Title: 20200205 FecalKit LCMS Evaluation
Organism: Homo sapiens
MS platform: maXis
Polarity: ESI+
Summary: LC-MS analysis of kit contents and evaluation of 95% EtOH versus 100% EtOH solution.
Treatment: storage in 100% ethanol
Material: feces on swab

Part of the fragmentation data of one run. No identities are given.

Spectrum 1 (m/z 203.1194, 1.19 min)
peaks = [
    (86.063,19),
    (95.056,20),
    (112.053,18),
    (118.002,18),
    (125.034,19),
    (126.110,23),
    (132.077,100),
    (133.079,34),
    (138.064,18),
    (143.953,23),
    (146.038,25),
    (157.114,50),
    (173.993,18),
    (175.078,17),
    (180.078,18),
    (185.106,27),
    (188.037,18),
    (200.043,24)
]

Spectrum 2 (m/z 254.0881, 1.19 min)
peaks = [
    (84.048,16),
    (101.030,39),
    (102.032,10),
    (121.996,47),
    (136.966,10),
    (140.012,22),
    (150.067,12),
    (151.980,10),
    (152.050,12),
    (154.027,100),
    (158.093,15),
    (159.028,19),
    (179.048,11),
    (190.008,11),
    (193.021,11),
    (220.060,13),
    (250.052,11),
    (254.090,44)
]

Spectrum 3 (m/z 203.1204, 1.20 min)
peaks = [
    (86.064,11),
    (132.077,100),
    (146.041,11),
    (149.108,11),
    (150.068,8),
    (152.934,8),
    (154.006,10),
    (157.113,60),
    (160.989,7),
    (166.141,8),
    (176.042,11),
    (177.037,7),
    (180.071,11),
    (181.079,8),
    (184.950,7),
    (185.110,13),
    (192.041,8),
    (203.121,48)
]

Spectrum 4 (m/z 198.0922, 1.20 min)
peaks = [
    (79.023,8),
    (83.022,11),
    (89.028,8),
    (93.041,11),
    (95.030,8),
    (119.033,8),
    (136.053,11),
    (142.976,8),
    (144.076,9),
    (152.017,9),
    (152.087,8),
    (154.062,10),
    (157.034,8),
    (157.988,13),
    (174.948,14),
    (175.095,10),
    (180.087,11),
    (198.096,100)
]

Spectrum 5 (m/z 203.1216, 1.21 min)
peaks = [
    (86.066,28),
    (111.015,4),
    (132.077,100),
    (133.078,7),
    (136.062,5),
    (139.008,4),
    (157.110,30),
    (158.116,4),
    (160.951,5),
    (161.005,4),
    (163.015,5),
    (168.083,5),
    (185.062,4),
    (186.097,4),
    (188.058,8),
    (203.120,54)
]

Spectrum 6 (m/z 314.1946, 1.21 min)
peaks = [
    (84.048,37),
    (110.045,83),
    (121.008,42),
    (123.019,41),
    (157.077,38),
    (197.105,45),
    (198.147,63),
    (199.130,100),
    (206.048,39),
    (225.891,43),
    (229.136,57),
    (253.080,70),
    (254.084,58),
    (266.863,42),
    (268.187,74),
    (269.123,46),
    (296.163,44),
    (312.205,44)
]

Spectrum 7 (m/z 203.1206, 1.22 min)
peaks = [
    (86.065,17),
    (97.962,6),
    (110.041,5),
    (123.109,5),
    (132.077,100),
    (157.111,27),
    (166.950,4),
    (169.067,6),
    (179.815,4),
    (185.107,6),
    (203.121,60)
]

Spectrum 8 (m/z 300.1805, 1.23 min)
peaks = [
    (86.065,20),
    (116.045,13),
    (127.017,13),
    (141.078,34),
    (146.032,14),
    (154.069,17),
    (169.076,27),
    (225.015,15),
    (229.137,100),
    (239.120,14),
    (248.109,14),
    (259.099,15),
    (270.154,14),
    (283.128,14),
    (292.148,14),
    (298.150,15),
    (298.181,21),
    (300.184,38)
]

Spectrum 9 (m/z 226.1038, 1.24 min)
peaks = [
    (84.050,21),
    (101.030,37),
    (119.037,19),
    (126.027,49),
    (134.071,27),
    (142.945,29),
    (145.041,19),
    (148.059,22),
    (150.072,29),
    (152.059,29),
    (168.077,20),
    (182.027,20),
    (182.061,33),
    (183.986,39),
    (190.074,38),
    (197.180,23),
    (208.089,100),
    (209.094,31)
]

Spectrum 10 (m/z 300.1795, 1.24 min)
peaks = [
    (114.082,13),
    (115.061,15),
    (132.035,15),
    (141.077,32),
    (169.077,54),
    (180.943,13),
    (202.066,18),
    (225.009,19),
    (229.138,88),
    (241.115,15),
    (254.028,21),
    (257.231,19),
    (279.057,18),
    (281.133,14),
    (282.140,14),
    (284.034,13),
    (298.128,24),
    (300.180,100)
]

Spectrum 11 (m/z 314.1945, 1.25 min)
peaks = [
    (81.040,11),
    (110.044,12),
    (114.040,24),
    (121.065,9),
    (151.017,9),
    (156.047,14),
    (171.128,15),
    (198.077,9),
    (226.888,9),
    (239.063,9),
    (240.011,19),
    (248.223,11),
    (267.049,14),
    (268.190,17),
    (269.126,11),
    (304.091,10),
    (312.167,10),
    (314.198,100)
]

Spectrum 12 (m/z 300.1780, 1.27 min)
peaks = [
    (83.020,23),
    (116.041,17),
    (137.034,15),
    (141.079,40),
    (144.056,14),
    (150.036,16),
    (152.024,20),
    (161.007,19),
    (169.074,41),
    (193.125,16),
    (208.006,15),
    (227.076,16),
    (229.140,92),
    (230.139,19),
    (253.139,15),
    (257.235,21),
    (283.125,20),
    (300.182,100)
]

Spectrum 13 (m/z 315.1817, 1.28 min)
peaks = [
    (110.048,23),
    (114.040,36),
    (126.012,20),
    (134.018,13),
    (140.046,14),
    (155.066,16),
    (191.973,15),
    (199.095,14),
    (221.992,13),
    (223.087,14),
    (238.992,12),
    (269.159,14),
    (270.171,20),
    (296.129,13),
    (297.159,16),
    (298.896,15),
    (307.801,13),
    (315.182,100)
]

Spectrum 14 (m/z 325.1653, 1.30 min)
peaks = [
    (84.042,10),
    (130.062,10),
    (141.072,11),
    (162.057,11),
    (166.063,10),
    (169.027,9),
    (177.147,14),
    (195.095,14),
    (197.041,10),
    (225.104,18),
    (234.133,10),
    (249.109,11),
    (263.087,10),
    (264.082,13),
    (279.057,12),
    (280.083,15),
    (323.148,20),
    (325.166,100)
]

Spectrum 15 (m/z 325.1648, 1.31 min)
peaks = [
    (125.044,7),
    (126.069,5),
    (131.056,5),
    (150.079,6),
    (151.058,6),
    (165.024,5),
    (212.049,5),
    (224.067,5),
    (225.108,11),
    (227.106,6),
    (239.127,6),
    (244.913,6),
    (248.090,6),
    (264.169,6),
    (288.136,5),
    (305.139,5),
    (323.146,10),
    (325.163,100)
]

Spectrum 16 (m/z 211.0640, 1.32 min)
peaks = [
    (86.066,5),
    (96.015,19),
    (126.040,6),
    (137.947,7),
    (139.014,5),
    (142.098,6),
    (154.035,6),
    (169.074,6),
    (174.963,6),
    (179.013,5),
    (181.077,12),
    (181.101,6),
    (183.090,6),
    (188.095,6),
    (189.014,10),
    (190.110,7),
    (195.105,6),
    (211.067,100)
]

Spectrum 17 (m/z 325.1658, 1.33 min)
peaks = [
    (125.047,18),
    (129.077,12),
    (133.078,14),
    (165.059,16),
    (168.089,13),
    (189.076,12),
    (194.057,16),
    (211.125,14),
    (212.070,19),
    (225.106,79),
    (247.078,12),
    (258.022,14),
    (271.065,12),
    (306.132,13),
    (307.148,14),
    (309.098,13),
    (323.140,24),
    (325.163,100)
]

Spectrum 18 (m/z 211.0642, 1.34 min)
peaks = [
    (81.000,4),
    (84.929,6),
    (96.016,20),
    (125.961,18),
    (126.041,12),
    (138.001,4),
    (138.993,4),
    (140.934,4),
    (154.040,5),
    (174.965,5),
    (181.042,4),
    (186.065,5),
    (186.947,6),
    (187.021,6),
    (188.065,5),
    (201.030,4),
    (207.052,5),
    (211.065,100)
]

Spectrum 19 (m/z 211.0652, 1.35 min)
peaks = [
    (84.055,5),
    (84.929,4),
    (86.960,4),
    (96.013,5),
    (109.051,3),
    (125.964,4),
    (126.070,4),
    (129.082,3),
    (151.087,7),
    (154.040,7),
    (166.947,3),
    (168.949,5),
    (186.945,11),
    (189.081,3),
    (192.012,3),
    (193.079,4),
    (193.110,3),
    (211.065,100)
]

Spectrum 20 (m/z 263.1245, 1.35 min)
peaks = [
    (84.927,19),
    (86.067,46),
    (100.011,11),
    (150.031,14),
    (156.056,14),
    (186.011,13),
    (191.081,14),
    (199.065,11),
    (201.092,12),
    (216.014,11),
    (218.094,17),
    (230.046,11),
    (231.054,28),
    (233.130,12),
    (237.109,12),
    (238.956,13),
    (252.066,16),
    (263.125,100)
]

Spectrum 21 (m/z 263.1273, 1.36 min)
peaks = [
    (86.064,27),
    (110.043,13),
    (113.031,12),
    (123.022,18),
    (136.901,13),
    (148.051,13),
    (150.036,52),
    (166.073,14),
    (172.094,14),
    (200.905,13),
    (216.951,13),
    (218.045,18),
    (228.983,14),
    (231.066,25),
    (232.058,13),
    (235.764,15),
    (246.082,20),
    (263.126,100)
]

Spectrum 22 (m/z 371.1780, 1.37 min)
peaks = [
    (86.066,62),
    (129.028,34),
    (169.151,40),
    (175.089,22),
    (181.075,24),
    (187.087,39),
    (208.085,100),
    (221.902,27),
    (225.088,29),
    (225.107,29),
    (226.092,48),
    (232.073,28),
    (313.117,23),
    (318.042,32),
    (342.143,28),
    (369.122,23),
    (369.151,30),
    (369.254,29)
]

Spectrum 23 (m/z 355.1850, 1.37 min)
peaks = [
    (102.012,60),
    (144.106,65),
    (145.116,69),
    (161.076,62),
    (179.063,62),
    (184.085,66),
    (201.134,71),
    (209.068,77),
    (210.104,77),
    (221.047,79),
    (237.101,86),
    (238.107,63),
    (258.122,100),
    (260.135,77),
    (265.062,85),
    (285.118,85),
    (339.211,77),
    (353.195,89)
]

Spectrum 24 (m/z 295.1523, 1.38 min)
peaks = [
    (84.931,11),
    (86.065,100),
    (114.027,20),
    (133.029,11),
    (136.049,25),
    (137.056,20),
    (153.041,16),
    (166.064,32),
    (182.061,34),
    (236.113,10),
    (247.091,10),
    (247.135,10),
    (248.057,10),
    (263.064,10),
    (284.938,10),
    (293.133,12),
    (293.172,23),
    (295.155,72)
]

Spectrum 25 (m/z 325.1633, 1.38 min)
peaks = [
    (83.028,17),
    (98.067,8),
    (114.062,7),
    (125.044,16),
    (125.065,9),
    (156.059,7),
    (169.066,7),
    (201.069,7),
    (225.107,72),
    (260.073,9),
    (265.110,18),
    (286.337,8),
    (296.074,7),
    (308.137,11),
    (314.020,8),
    (323.106,8),
    (323.160,7),
    (325.167,100)
]

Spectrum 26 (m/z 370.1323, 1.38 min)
peaks = [
    (134.035,36),
    (147.050,35),
    (162.031,34),
    (185.111,37),
    (187.086,97),
    (189.032,41),
    (190.070,71),
    (194.083,43),
    (199.094,35),
    (199.164,51),
    (208.078,100),
    (226.089,40),
    (298.084,38),
    (299.179,37),
    (329.154,33),
    (353.354,39),
    (368.172,61),
    (370.138,37)
]

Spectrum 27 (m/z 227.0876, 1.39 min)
peaks = [
    (83.019,8),
    (86.067,14),
    (101.029,13),
    (110.060,10),
    (114.052,18),
    (116.043,13),
    (120.036,8),
    (120.054,8),
    (126.030,33),
    (128.924,10),
    (139.026,13),
    (150.066,9),
    (181.122,33),
    (186.029,8),
    (191.056,14),
    (209.073,18),
    (210.057,62),
    (227.089,100)
]

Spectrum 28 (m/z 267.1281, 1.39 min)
peaks = [
    (100.011,11),
    (101.029,15),
    (117.038,12),
    (118.060,38),
    (123.058,12),
    (124.056,20),
    (125.044,11),
    (136.052,23),
    (150.044,13),
    (151.052,59),
    (158.094,13),
    (178.982,13),
    (181.065,11),
    (206.088,11),
    (222.094,18),
    (224.084,11),
    (248.106,11),
    (267.129,100)
]

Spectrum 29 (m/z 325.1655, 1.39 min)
peaks = [
    (101.029,9),
    (120.058,15),
    (125.046,35),
    (136.048,7),
    (156.076,10),
    (172.075,8),
    (210.091,7),
    (213.110,9),
    (225.106,84),
    (226.107,16),
    (243.061,7),
    (258.033,9),
    (263.149,9),
    (282.102,10),
    (288.086,10),
    (299.176,9),
    (323.157,11),
    (325.165,100)
]

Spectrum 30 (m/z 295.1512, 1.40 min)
peaks = [
    (86.065,100),
    (119.063,9),
    (136.052,13),
    (158.907,7),
    (165.034,8),
    (169.028,6),
    (178.050,6),
    (182.062,39),
    (183.066,11),
    (219.053,7),
    (230.010,8),
    (243.967,8),
    (249.145,17),
    (252.117,6),
    (253.108,8),
    (266.778,7),
    (293.128,14),
    (295.151,48)
]
